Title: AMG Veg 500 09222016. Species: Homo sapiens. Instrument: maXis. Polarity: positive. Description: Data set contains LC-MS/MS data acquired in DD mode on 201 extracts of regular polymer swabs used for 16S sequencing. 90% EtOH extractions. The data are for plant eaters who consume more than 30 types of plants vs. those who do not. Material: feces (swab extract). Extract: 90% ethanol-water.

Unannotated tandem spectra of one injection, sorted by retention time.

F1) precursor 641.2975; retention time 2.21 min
strong (>30%): 641.299
medium (5-30%): 525.289 583.293 584.294
weak (<5%): 121.103 141.019 149.066 178.981 292.068 342.193 377.189 384.745 442.734 444.782 479.466 496.247 555.747 638.355

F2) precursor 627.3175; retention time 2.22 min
strong (>30%): 627.317
medium (5-30%): 569.317
weak (<5%): 128.066 131.066 168.112 255.159 301.227 336.289 361.145 388.759 460.766 523.521 532.038 567.307 571.307 571.367 573.950 609.363

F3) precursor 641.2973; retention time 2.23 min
strong (>30%): 641.297
medium (5-30%): 583.292 584.298
weak (<5%): 133.090 172.074 178.116 208.004 249.047 374.235 379.199 384.086 399.756 480.123 525.284 526.284 585.296 595.625 638.333

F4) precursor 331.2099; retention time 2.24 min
strong (>30%): 331.209
medium (5-30%): 89.060 98.983 133.084 144.077 151.033 153.127 186.937 194.102 198.898 252.934 265.902 266.026 285.098 299.126 299.169 313.910 318.948

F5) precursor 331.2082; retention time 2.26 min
strong (>30%): 331.208
medium (5-30%): 89.059 119.088 133.086 144.076 176.094 177.115 329.151
weak (<5%): 86.098 171.126 178.012 227.164 229.878 239.153 256.035 313.162 321.069 329.199

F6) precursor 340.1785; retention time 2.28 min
strong (>30%): 340.179
medium (5-30%): 89.059 124.085 133.084
weak (<5%): 83.049 111.072 117.996 153.970 197.084 200.989 201.995 227.071 229.965 263.105 270.949 284.347 298.964 338.174

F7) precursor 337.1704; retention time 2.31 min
strong (>30%): 89.061 166.089 251.081 337.174
medium (5-30%): 81.035 124.083 133.085 161.067 167.020 173.077 185.035 188.105 201.141 207.056 210.120 271.210 277.102 315.153

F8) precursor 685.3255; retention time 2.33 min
strong (>30%): 685.328
medium (5-30%): 627.319 628.320 683.320
weak (<5%): 89.047 103.037 115.075 133.087 180.067 259.006 301.121 317.959 345.151 407.106 531.294 569.329 572.144 668.820

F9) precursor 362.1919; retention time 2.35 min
strong (>30%): 362.192
medium (5-30%): 89.060 133.082
weak (<5%): 124.083 147.058 164.109 166.056 182.060 189.056 191.050 210.120 229.936 279.851 293.860 331.168 359.680 360.192 360.685

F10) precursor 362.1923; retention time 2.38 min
strong (>30%): 362.192
medium (5-30%): 87.042 89.060 133.092 144.075
weak (<5%): 102.060 103.044 108.071 109.098 151.067 177.115 188.112 214.118 221.146 319.898 338.909 340.102 359.685

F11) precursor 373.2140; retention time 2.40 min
strong (>30%): 89.060 133.086 144.078 177.112
medium (5-30%): 80.058 87.043 90.963 111.043 124.080 141.091 175.095 178.117 188.107 225.087 243.125 283.173 322.144 335.111

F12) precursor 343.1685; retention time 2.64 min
strong (>30%): 343.167
medium (5-30%): 122.039 135.083 137.060 145.066 201.147 221.133 273.146 313.147 320.239 341.150 341.245
weak (<5%): 131.082 165.967 183.093 222.078 309.154 341.097

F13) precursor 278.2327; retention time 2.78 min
strong (>30%): 278.230
medium (5-30%): 90.976 104.074 105.071 113.100 132.102 141.093 149.059 151.097 167.910 171.132 185.100 186.184 204.940 228.171 230.210 250.147 261.085

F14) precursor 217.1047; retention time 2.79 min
strong (>30%): 217.106
medium (5-30%): 87.044 111.081 162.104 198.184 198.958 199.112

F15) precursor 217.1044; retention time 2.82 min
strong (>30%): 217.104
medium (5-30%): 86.096 119.085 150.066 175.974 179.059 213.099

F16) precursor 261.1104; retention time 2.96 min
strong (>30%): 261.114
medium (5-30%): 81.069 123.119 160.065 165.015 176.014 184.034 184.062 186.184 188.068 191.038 216.092 225.092 239.895 242.213 243.096
weak (<5%): 259.128

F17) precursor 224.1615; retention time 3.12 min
strong (>30%): 133.067 224.158
medium (5-30%): 77.006 83.046 87.025 97.044 147.112 151.076 161.098 163.115 196.975 201.132 202.140 207.030 219.136

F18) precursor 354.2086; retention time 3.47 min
strong (>30%): 331.196
medium (5-30%): 91.055 105.075 123.119 129.093 131.081 173.138 177.026 187.031 193.143 195.051 209.117 211.059 283.209 313.178 314.185 332.196 336.219

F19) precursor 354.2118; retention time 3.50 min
strong (>30%): 313.184 331.192
medium (5-30%): 91.054 177.052 187.037 295.171 314.193 332.194
weak (<5%): 85.102 98.986 116.993 129.074 139.074 145.027 165.095 173.093 176.107 208.075

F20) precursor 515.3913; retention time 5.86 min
strong (>30%): 513.340 515.391
medium (5-30%): 311.294
weak (<5%): 87.044 89.059 133.085 275.108 312.297 455.337

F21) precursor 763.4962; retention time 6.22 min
strong (>30%): 761.503 763.496
medium (5-30%): 703.502
weak (<5%): 87.044 117.095 156.102 177.110 199.135 311.295 312.714 451.213 478.325 761.368

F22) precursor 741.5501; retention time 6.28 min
strong (>30%): 311.295
medium (5-30%): 133.086 312.299 681.517
weak (<5%): 89.060 177.113 313.306 443.380 682.516

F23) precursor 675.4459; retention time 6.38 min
strong (>30%): 673.451 675.447
weak (<5%): 99.079 151.108 161.135 167.144 175.131 233.223 283.268 292.284 311.261 311.300 315.310 341.778 355.356 504.109 615.432 672.504

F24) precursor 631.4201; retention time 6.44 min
strong (>30%): 631.419
medium (5-30%): 629.427
weak (<5%): 82.076 165.166 175.134 204.085 231.084 290.204 313.275 326.154 329.324 344.178 366.273 406.239 497.345 568.422 571.421 614.440

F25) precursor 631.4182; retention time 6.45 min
strong (>30%): 629.426 631.421
weak (<5%): 107.083 117.090 119.092 133.082 154.088 156.101 182.080 252.179 306.169 312.304 329.145 457.296 553.416 568.424 571.423 629.517

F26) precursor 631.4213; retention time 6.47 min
strong (>30%): 629.423 631.422
medium (5-30%): 286.143 571.407
weak (<5%): 85.033 117.092 123.121 156.108 194.975 272.195 344.186 446.277 466.440 568.410 569.429 585.393 586.395 603.331

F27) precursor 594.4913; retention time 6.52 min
strong (>30%): 311.294 594.494
medium (5-30%): 312.299 549.439
weak (<5%): 87.043 89.058 133.085 177.116 550.437

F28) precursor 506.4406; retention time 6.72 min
strong (>30%): 311.295
medium (5-30%): 283.262 284.265 312.298 461.381 506.447
weak (<5%): 81.069 87.044 111.042 122.096 201.024 205.109 206.107 211.860 239.234 278.105 297.277 401.343

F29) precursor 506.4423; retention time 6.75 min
strong (>30%): 311.295
medium (5-30%): 89.060 109.102 133.088 283.263 312.296 506.442
weak (<5%): 79.053 117.089 135.109 142.029 177.049 195.119 205.896 241.982 249.174 301.297 503.297

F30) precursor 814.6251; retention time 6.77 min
strong (>30%): 339.325 814.626
medium (5-30%): 89.059 340.329 797.604
weak (<5%): 133.085 177.112 221.135 341.331 798.601 810.493

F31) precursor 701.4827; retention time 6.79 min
strong (>30%): 701.482
weak (<5%): 89.059 117.090 133.087 156.105 171.119 174.115 184.070 311.293 312.296 366.296 417.210 459.421 585.396 641.466 698.486 698.523 699.450

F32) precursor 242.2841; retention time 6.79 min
strong (>30%): 242.282
medium (5-30%): 85.102 86.104 155.090 223.173
weak (<5%): 170.071

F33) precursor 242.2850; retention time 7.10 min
strong (>30%): 242.284
medium (5-30%): 149.129

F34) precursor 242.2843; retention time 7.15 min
strong (>30%): 242.285
medium (5-30%): 97.064

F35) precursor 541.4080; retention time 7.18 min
strong (>30%): 541.410
medium (5-30%): 142.026
weak (<5%): 78.040 85.102 95.082 144.031 144.101 147.122 171.143 191.179 235.083 237.133 248.256 287.287 329.324 397.381 456.770 508.554

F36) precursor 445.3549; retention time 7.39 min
strong (>30%): 311.294
medium (5-30%): 81.067 97.099 107.082 152.075 312.306 383.333 427.399 429.354 443.351 443.387 445.359
weak (<5%): 95.083 135.046 135.081 159.083 175.149 203.142

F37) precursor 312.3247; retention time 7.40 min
strong (>30%): 312.326
medium (5-30%): 102.091 161.091 199.142 257.234
weak (<5%): 105.066 111.119 143.084 191.179 226.219

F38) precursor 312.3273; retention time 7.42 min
strong (>30%): 312.325
medium (5-30%): 88.078 118.072 156.094 187.146 214.217 251.198 269.300
weak (<5%): 310.322

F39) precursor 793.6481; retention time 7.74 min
strong (>30%): 793.651
medium (5-30%): 791.561
weak (<5%): 81.069 98.983 174.133 175.130 191.106 235.205 246.136 301.291 309.282 311.298 312.295 334.166 367.110 483.372 515.285 790.542

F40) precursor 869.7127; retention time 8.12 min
strong (>30%): 98.984
medium (5-30%): 116.995 267.171 435.360 436.360
weak (<5%): 268.176 533.257

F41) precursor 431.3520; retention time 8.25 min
strong (>30%): 98.984
medium (5-30%): 116.995 151.075 165.091 167.071 429.372 431.351
weak (<5%): 85.102 137.061 163.111 166.092 177.092 191.107 205.122 207.100 221.117

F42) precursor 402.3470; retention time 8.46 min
strong (>30%): 402.350
medium (5-30%): 136.053 137.060 138.067 163.075 177.094 178.095 191.105
weak (<5%): 77.043 138.161 150.069 151.073 162.065 173.096 205.123 359.288 400.363 400.391

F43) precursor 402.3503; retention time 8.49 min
strong (>30%): 137.059 402.350
medium (5-30%): 136.052 138.067 177.091
weak (<5%): 81.072 83.088 107.049 111.116 121.067 139.071 149.057 150.067 163.075 191.105 192.114 206.130 400.352

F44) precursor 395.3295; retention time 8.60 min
strong (>30%): 395.330
medium (5-30%): 81.070 83.087 125.132 201.163 393.406
weak (<5%): 97.062 97.102 105.043 105.069 108.093 133.100 143.081 184.115 197.128 227.174 393.113 393.304

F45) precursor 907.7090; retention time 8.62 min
strong (>30%): 255.232 283.263
medium (5-30%): 227.200 256.235 284.267 311.295
weak (<5%): 228.206 312.300

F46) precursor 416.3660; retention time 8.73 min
strong (>30%): 151.076 416.366
medium (5-30%): 122.074 123.080 150.069 152.082 177.092 191.106 205.120
weak (<5%): 145.100 149.095 151.047 159.082 163.113 164.084 165.091 173.097 414.379

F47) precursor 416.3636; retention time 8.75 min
strong (>30%): 151.075 416.365
medium (5-30%): 150.068 152.079 177.090 191.106 205.122
weak (<5%): 95.086 122.073 123.081 135.080 161.095 163.076 164.083 173.095 192.109 219.137 414.377

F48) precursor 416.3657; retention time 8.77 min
strong (>30%): 151.076 416.366
medium (5-30%): 123.081 150.068 152.080 177.092 191.107 205.121
weak (<5%): 122.073 135.080 163.074 164.084 192.109 219.140

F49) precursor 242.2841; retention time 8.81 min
strong (>30%): 242.284
medium (5-30%): 157.102

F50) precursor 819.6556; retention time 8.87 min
strong (>30%): 255.232 283.264
medium (5-30%): 227.201 256.235 284.266 311.295
weak (<5%): 257.238 312.299

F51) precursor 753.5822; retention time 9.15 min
strong (>30%): 753.582
weak (<5%): 255.229 256.234 283.264 284.264 525.369 749.627 750.629 751.631

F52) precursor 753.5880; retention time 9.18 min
strong (>30%): 753.587
weak (<5%): 255.231 256.236 283.264 525.371 749.629 750.633 751.660

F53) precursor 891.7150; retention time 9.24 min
strong (>30%): 283.263
medium (5-30%): 255.232 284.266 311.295
weak (<5%): 256.235 312.299

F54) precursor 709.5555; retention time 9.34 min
strong (>30%): 709.559
weak (<5%): 123.118 138.057 149.098 173.133 191.125 193.166 256.234 278.285 294.213 332.196 393.029 431.465 489.937 566.544 608.391 706.580 707.495

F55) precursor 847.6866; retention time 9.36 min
strong (>30%): 283.262
medium (5-30%): 255.229 284.267 311.294
weak (<5%): 256.241 285.272 312.298

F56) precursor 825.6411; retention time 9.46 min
strong (>30%): 825.642
weak (<5%): 164.072 283.261 284.262 569.431 610.467 821.690 822.709 823.538 823.620 823.694

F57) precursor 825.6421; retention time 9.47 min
strong (>30%): 825.642
weak (<5%): 213.145 255.228 283.167 283.260 284.271 569.401 821.640 821.696 822.699

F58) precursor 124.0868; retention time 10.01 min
strong (>30%): 124.086
medium (5-30%): 123.091 123.116
weak (<5%): 124.220

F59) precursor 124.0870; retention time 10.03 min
strong (>30%): 124.087
medium (5-30%): 79.055

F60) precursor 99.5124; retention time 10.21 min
strong (>30%): 88.003 97.011
medium (5-30%): 92.946 96.006

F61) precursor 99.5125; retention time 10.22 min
strong (>30%): 97.010
medium (5-30%): 78.995 87.003 88.007 89.002 96.009 96.987

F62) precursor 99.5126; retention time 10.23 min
strong (>30%): 96.009 97.011
medium (5-30%): 87.004 88.004 92.947
weak (<5%): 77.997 90.947

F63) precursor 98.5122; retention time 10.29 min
strong (>30%): 87.005 96.009 97.011
medium (5-30%): 74.952 86.008 88.954 91.065 95.013
weak (<5%): 93.117

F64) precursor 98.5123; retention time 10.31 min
strong (>30%): 87.004 95.011 96.010
medium (5-30%): 86.006 90.946 95.030 97.007
weak (<5%): 96.873

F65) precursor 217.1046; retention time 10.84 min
strong (>30%): 217.106
medium (5-30%): 132.999 144.979 151.939 152.039 157.978 158.971 195.945

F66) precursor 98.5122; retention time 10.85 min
strong (>30%): 87.004 96.010
medium (5-30%): 86.005 88.953 90.950 91.955 95.009
weak (<5%): 87.042

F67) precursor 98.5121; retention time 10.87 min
strong (>30%): 87.004 90.946 96.009
medium (5-30%): 77.997 86.007 95.010

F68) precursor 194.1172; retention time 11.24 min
strong (>30%): 135.044 194.116
medium (5-30%): 79.056 106.986 108.049 109.931 116.958 135.079 136.049 137.966 151.948 169.948 175.149 186.935 188.925 191.928

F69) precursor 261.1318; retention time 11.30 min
strong (>30%): 261.132
medium (5-30%): 166.009 195.970 217.027 231.909 245.932

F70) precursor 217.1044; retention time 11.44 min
strong (>30%): 217.107
medium (5-30%): 156.965 175.978 192.965 198.176 199.186 208.129 210.919 214.939
weak (<5%): 174.950

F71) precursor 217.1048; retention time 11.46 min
strong (>30%): 217.103
medium (5-30%): 129.095 133.929 161.988 189.107
weak (<5%): 174.950

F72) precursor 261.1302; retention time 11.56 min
strong (>30%): 261.130
medium (5-30%): 165.122 231.870 258.886

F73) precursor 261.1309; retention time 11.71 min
strong (>30%): 261.133
medium (5-30%): 109.099 239.890 256.904

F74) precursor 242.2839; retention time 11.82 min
strong (>30%): 242.287
medium (5-30%): 85.102 99.118 167.142
weak (<5%): 181.118
